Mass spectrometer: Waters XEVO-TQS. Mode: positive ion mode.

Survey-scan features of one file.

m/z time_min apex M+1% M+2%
458.589 14.05 1.2e8 - -
456.668 14.05 1.1e8 - -
317.277 14.05 1.0e8 - -
458.653 14.05 1.0e8 - -
317.341 14.05 9.7e7 - -
317.469 14.05 8.5e7 - -
163.208 14.05 7.0e7 - -
163.080 14.05 6.8e7 - -
435.348 14.05 6.7e7 - -
458.781 14.05 6.6e7 - -
435.283 14.05 6.4e7 - -
163.272 14.05 6.3e7 - -
435.411 14.05 6.3e7 - -
162.888 14.05 6.2e7 - -
452.187 14.05 6.2e7 - -
452.315 14.05 6.2e7 - -
452.251 14.05 6.0e7 - -
452.123 14.05 6.0e7 - -
365.172 14.07 1.3e8 - -
365.044 14.07 1.3e8 - -
317.405 14.07 8.8e7 - -
316.765 14.07 7.2e7 - -
435.091 14.07 6.9e7 - -
452.379 14.07 6.5e7 - -
435.027 14.07 6.3e7 - -
163.016 14.07 6.3e7 - -
163.144 14.07 6.3e7 - -
144.893 14.07 6.0e7 - -
136.183 14.09 1.3e8 - -
135.735 14.12 1.3e8 - -
135.991 14.12 1.3e8 - -
136.055 14.12 1.3e8 - -
365.108 14.12 1.3e8 - -
135.863 14.14 1.3e8 - -
135.927 14.14 1.3e8 - -
136.119 14.14 1.3e8 - -
364.980 14.15 1.3e8 - -
136.247 14.17 1.3e8 - -
135.671 14.20 1.3e8 - -
135.799 14.20 1.3e8 - -
365.172 14.22 1.3e8 - -
136.311 14.22 1.3e8 - -
364.916 14.22 1.3e8 - -
365.108 14.25 1.3e8 - -
364.980 14.27 1.3e8 - -
136.375 14.27 1.3e8 - -
365.172 14.29 1.3e8 - -
364.916 14.30 1.3e8 - -
365.236 14.32 1.3e8 - -
364.852 14.32 1.3e8 - -
364.788 14.32 1.3e8 - -
365.300 14.32 1.3e8 - -
365.108 14.32 1.3e8 - -
135.671 14.34 1.3e8 - -
136.311 14.34 1.3e8 - -
326.818 14.35 7.8e7 - -
364.980 14.37 1.3e8 - -
136.439 14.37 9.1e7 - -
327.202 14.39 1.0e8 - -
327.074 14.39 1.0e8 - -
327.394 14.39 9.5e7 - -
327.010 14.39 9.5e7 - -
327.458 14.39 9.1e7 - -
326.882 14.39 8.3e7 - -
327.522 14.39 8.0e7 - -
327.586 14.39 7.0e7 - -
326.754 14.39 6.2e7 - -
365.300 14.40 1.3e8 - -
327.266 14.40 1.0e8 - -
135.607 14.44 1.3e8 - -
136.311 14.44 1.3e8 - -
135.543 14.44 1.2e8 - -
327.138 14.44 1.0e8 - -
326.946 14.44 9.1e7 - -
327.330 14.45 1.0e8 - -
365.172 14.47 1.3e8 - -
365.044 14.47 1.3e8 - -
364.980 14.47 1.3e8 - -
365.300 14.50 1.3e8 - -
365.236 14.50 1.3e8 - -
364.852 14.50 1.3e8 - -
364.916 14.50 1.3e8 - -
135.799 14.52 1.3e8 - -
364.916 14.57 1.3e8 - -
136.311 14.59 1.3e8 - -
135.735 14.60 1.3e8 - -
365.236 14.65 1.3e8 - -
365.172 14.65 1.3e8 - -
364.852 14.65 1.3e8 - -
135.671 14.65 1.3e8 - -
135.799 14.65 1.3e8 - -
365.044 14.65 1.3e8 - -
365.108 14.65 1.3e8 - -
364.916 14.65 1.3e8 - -
365.300 14.70 1.3e8 - -
364.980 14.70 1.3e8 - -
135.799 14.72 1.3e8 - -
135.927 14.72 1.3e8 - -
136.247 14.74 1.3e8 - -
337.127 14.77 1.3e8 - -
